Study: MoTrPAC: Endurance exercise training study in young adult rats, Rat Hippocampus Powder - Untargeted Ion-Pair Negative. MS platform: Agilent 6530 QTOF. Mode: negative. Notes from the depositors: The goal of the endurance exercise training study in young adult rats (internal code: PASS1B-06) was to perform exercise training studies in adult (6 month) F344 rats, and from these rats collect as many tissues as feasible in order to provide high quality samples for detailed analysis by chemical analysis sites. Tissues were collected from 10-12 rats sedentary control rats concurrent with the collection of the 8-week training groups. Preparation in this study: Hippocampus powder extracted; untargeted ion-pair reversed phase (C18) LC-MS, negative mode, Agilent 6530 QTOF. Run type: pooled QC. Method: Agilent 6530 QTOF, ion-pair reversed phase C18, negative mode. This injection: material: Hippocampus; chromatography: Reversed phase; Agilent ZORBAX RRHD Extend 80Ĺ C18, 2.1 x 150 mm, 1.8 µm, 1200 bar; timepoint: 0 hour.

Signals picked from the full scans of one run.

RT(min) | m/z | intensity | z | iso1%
0.33 | 59.014 | 5.7e3 | - | -
0.98 | 982.991 | 1.9e4 | - | -
0.98 | 965.996 | 4.4e3 | - | -
1.01 | 593.006 | 1.1e4 | - | -
1.01 | 693.024 | 1.1e4 | - | -
1.01 | 529.024 | 9.2e3 | - | -
1.01 | 545.000 | 8.1e3 | - | -
1.01 | 996.987 | 5.6e3 | - | -
1.01 | 848.960 | 4.7e3 | - | -
1.01 | 526.979 | 4.7e3 | - | -
1.01 | 930.958 | 4.3e3 | - | -
1.03 | 791.001 | 1.2e4 | 1 | 32
1.03 | 772.981 | 1.1e4 | - | -
1.03 | 1100.990 | 1.0e4 | - | -
1.03 | 1034.964 | 9.1e3 | 1 | 43
1.03 | 1116.965 | 8.4e3 | 1 | 51
1.03 | 1182.988 | 8.2e3 | - | -
1.03 | 806.975 | 7.9e3 | - | -
1.03 | 724.974 | 7.4e3 | - | -
1.03 | 870.956 | 7.3e3 | - | -
1.03 | 1052.978 | 6.8e3 | 1 | 38
1.03 | 642.975 | 5.8e3 | - | -
1.03 | 972.972 | 4.7e3 | - | -
1.03 | 706.955 | 4.6e3 | - | -
1.03 | 677.024 | 4.6e3 | - | -
1.04 | 633.021 | 1.6e5 | 1 | 17
1.04 | 715.022 | 1.6e5 | 1 | 19
1.04 | 551.020 | 1.5e5 | 1 | 17
1.04 | 894.998 | 1.2e5 | 1 | 26
1.04 | 797.023 | 1.1e5 | 1 | 23
1.04 | 976.999 | 9.5e4 | - | -
1.04 | 879.024 | 7.5e4 | 1 | 25
1.04 | 1059.000 | 6.4e4 | 1 | 31
1.04 | 961.025 | 5.6e4 | 1 | 28
1.04 | 1141.000 | 4.2e4 | 1 | 41
1.04 | 1043.026 | 3.6e4 | 1 | 34
1.04 | 1125.026 | 2.1e4 | 1 | 35
1.04 | 815.999 | 4.9e3 | - | -
1.04 | 1077.978 | 4.2e3 | 1 | 87
1.04 | 904.955 | 4.2e3 | - | -
1.06 | 730.996 | 1.9e5 | 1 | 20
1.06 | 648.994 | 1.8e5 | 1 | 17
1.06 | 812.997 | 1.5e5 | - | -
1.06 | 566.993 | 1.4e5 | 1 | 16
1.06 | 469.018 | 1.0e5 | - | -
1.06 | 387.017 | 9.1e4 | 1 | 12
1.06 | 484.992 | 7.0e4 | 1 | 14
1.06 | 305.016 | 5.8e4 | 1 | 10
1.06 | 582.967 | 5.5e4 | - | -
1.06 | 402.991 | 3.5e4 | 1 | 11
1.06 | 500.966 | 2.4e4 | - | -
1.06 | 748.969 | 2.0e4 | - | -
1.06 | 223.015 | 1.7e4 | - | -
1.06 | 502.965 | 4.7e3 | - | -
1.09 | 59.014 | 6.3e3 | - | -
1.11 | 484.999 | 6.9e4 | - | -
1.11 | 141.015 | 5.4e4 | 1 | 6
1.11 | 844.957 | 5.4e4 | - | -
1.11 | 1188.935 | 1.9e4 | - | -
1.11 | 1009.967 | 1.7e4 | - | -
1.11 | 846.957 | 1.7e4 | 1 | 20
1.11 | 860.931 | 1.6e4 | - | -
1.11 | 764.954 | 1.2e4 | 1 | 21
1.11 | 763.959 | 1.1e4 | - | -
1.11 | 1033.992 | 1.0e4 | - | -
1.11 | 418.971 | 9.3e3 | - | -
1.11 | 944.929 | 7.4e3 | - | -
1.11 | 696.927 | 7.1e3 | - | -
1.11 | 913.989 | 6.9e3 | - | -
1.11 | 1025.939 | 6.6e3 | - | -
1.11 | 1108.506 | 6.2e3 | - | -
1.11 | 1116.487 | 6.1e3 | - | -
1.11 | 1018.016 | 5.7e3 | - | -
1.11 | 1067.506 | 5.6e3 | - | -
1.11 | 681.954 | 5.4e3 | - | -
1.11 | 749.984 | 5.2e3 | - | -
1.11 | 1093.969 | 4.9e3 | - | -
1.11 | 943.937 | 4.8e3 | - | -
1.11 | 1011.965 | 4.7e3 | - | -
1.11 | 404.000 | 4.6e3 | - | -
1.11 | 902.996 | 4.4e3 | - | -
1.11 | 1050.959 | 4.3e3 | - | -
1.11 | 1139.956 | 4.3e3 | - | -
1.11 | 502.974 | 4.2e3 | - | -
1.11 | 404.998 | 4.2e3 | - | -
1.11 | 1159.998 | 4.2e3 | - | -
1.11 | 1173.463 | 4.2e3 | - | -
1.13 | 650.008 | 3.4e4 | - | -
1.13 | 733.008 | 2.4e4 | - | -
1.13 | 815.010 | 2.1e4 | - | -
1.13 | 320.995 | 1.1e4 | - | -
1.13 | 486.999 | 8.1e3 | - | -
1.13 | 952.980 | 6.2e3 | - | -
1.14 | 633.030 | 1.7e5 | 1 | 17
1.14 | 715.032 | 1.6e5 | 1 | 19
1.14 | 551.028 | 1.6e5 | 1 | 15
1.14 | 797.034 | 1.2e5 | 1 | 22
1.14 | 469.025 | 1.1e5 | 1 | 15
1.14 | 879.037 | 8.5e4 | 1 | 24
1.14 | 961.039 | 5.9e4 | 1 | 28
1.14 | 1043.041 | 3.5e4 | - | -
1.14 | 979.013 | 1.5e4 | - | -
1.14 | 937.004 | 8.7e3 | - | -
1.14 | 1183.012 | 6.1e3 | - | -
1.14 | 1045.040 | 4.8e3 | - | -
1.16 | 854.992 | 2.1e4 | - | -
1.16 | 690.988 | 1.8e4 | - | -
1.16 | 921.020 | 1.5e4 | - | -
1.16 | 1003.022 | 1.3e4 | - | -
1.16 | 701.013 | 5.4e3 | - | -
1.16 | 759.034 | 4.6e3 | - | -
1.18 | 511.011 | 1.4e4 | - | -
1.18 | 788.965 | 1.0e4 | - | -
1.18 | 624.962 | 6.2e3 | - | -
1.18 | 726.986 | 4.3e3 | - | -
1.18 | 890.985 | 4.3e3 | - | -
1.19 | 526.991 | 5.2e3 | - | -
1.24 | 402.165 | 1.6e4 | 1 | 17
1.24 | 145.062 | 1.4e4 | - | -
1.24 | 895.316 | 7.1e3 | - | -
1.24 | 316.117 | 6.9e3 | 1 | 11
1.24 | 573.220 | 5.0e3 | 1 | 25
1.24 | 214.049 | 5.0e3 | - | -
1.24 | 659.267 | 4.4e3 | 1 | 25
1.26 | 381.110 | 5.8e4 | 1 | 12
1.26 | 763.228 | 1.8e4 | 1 | 25
1.26 | 638.213 | 1.7e4 | 1 | 33
1.26 | 888.242 | 1.2e4 | 1 | 27
1.26 | 1013.257 | 1.2e4 | 1 | 27
1.26 | 721.180 | 4.3e3 | - | -
1.28 | 631.139 | 3.0e4 | 1 | 21
1.28 | 756.154 | 2.1e4 | 1 | 24
1.28 | 499.052 | 1.8e4 | 1 | 15
1.28 | 506.125 | 1.7e4 | - | -
1.28 | 249.022 | 1.6e4 | - | -
1.28 | 881.168 | 1.4e4 | 1 | 35
1.28 | 749.081 | 1.2e4 | - | -
1.28 | 1006.183 | 1.1e4 | - | -
1.28 | 624.067 | 9.4e3 | 1 | 28
1.28 | 1131.197 | 8.9e3 | 1 | 42
1.28 | 874.096 | 8.9e3 | 1 | 28
1.28 | 1138.271 | 7.0e3 | - | -
1.28 | 999.110 | 5.1e3 | - | -
1.29 | 124.008 | 5.1e4 | 1 | 3
1.29 | 79.958 | 5.3e3 | - | -
1.29 | 661.105 | 4.3e3 | 1 | 31
1.31 | 278.982 | 1.6e4 | 1 | 17
1.31 | 286.061 | 1.5e4 | - | -
1.31 | 432.130 | 6.9e3 | - | -
1.31 | 630.120 | 6.8e3 | - | -
1.31 | 411.076 | 6.6e3 | 1 | 14
1.31 | 505.106 | 4.9e3 | - | -
1.31 | 637.194 | 4.4e3 | - | -
1.31 | 543.163 | 4.4e3 | - | -
1.33 | 367.106 | 3.3e4 | - | -
1.33 | 366.110 | 6.4e3 | - | -
2.22 | 180.067 | 5.6e3 | 1 | 18
2.29 | 151.026 | 7.8e3 | - | -
2.39 | 116.929 | 1.9e4 | 1 | 12
2.39 | 436.243 | 6.6e3 | 1 | 19
2.39 | 396.139 | 5.0e3 | - | -
2.39 | 430.224 | 4.8e3 | 1 | 26
2.39 | 289.184 | 4.6e3 | - | -
2.39 | 130.945 | 4.5e3 | - | -
2.39 | 380.176 | 4.5e3 | - | -
2.39 | 589.319 | 4.4e3 | - | -
2.39 | 359.150 | 4.4e3 | - | -
2.39 | 365.169 | 4.3e3 | - | -
2.41 | 243.062 | 1.4e4 | 1 | 11
2.41 | 374.157 | 1.3e4 | 1 | 19
2.41 | 124.008 | 1.2e4 | - | -
2.41 | 283.164 | 6.3e3 | - | -
2.41 | 518.246 | 5.5e3 | - | -
2.41 | 447.173 | 4.5e3 | - | -
2.41 | 512.226 | 4.2e3 | 1 | 37
2.42 | 441.153 | 5.0e3 | 1 | 20
2.44 | 523.157 | 4.3e3 | 1 | 30
2.44 | 487.131 | 4.2e3 | 1 | 34
3.47 | 158.939 | 8.9e3 | - | -
3.77 | 146.046 | 1.2e4 | - | -
4.12 | 980.017 | 2.0e5 | 1 | 23
4.12 | 1037.931 | 3.9e4 | 1 | 32
4.12 | 1079.941 | 2.1e4 | 1 | 40
4.12 | 1051.947 | 1.1e4 | 1 | 33
4.12 | 1122.959 | 6.5e3 | - | -
4.50 | 165.006 | 4.7e3 | - | -
4.65 | 158.939 | 1.2e4 | 1 | 16
4.77 | 116.929 | 7.8e3 | 1 | 14
5.03 | 547.121 | 7.9e3 | - | -
5.03 | 487.100 | 7.2e3 | 1 | 20
5.35 | 445.053 | 5.0e3 | - | -
5.50 | 648.200 | 2.1e4 | 1 | 31
5.67 | 648.199 | 5.4e4 | 1 | 31
5.68 | 730.203 | 5.4e3 | 1 | 27
5.72 | 511.028 | 4.5e3 | - | -
5.73 | 134.048 | 7.7e3 | - | -
5.73 | 439.044 | 7.2e3 | 1 | 25
5.73 | 440.107 | 7.1e3 | - | -
5.73 | 382.031 | 4.9e3 | 1 | 20
5.73 | 326.111 | 4.8e3 | - | -
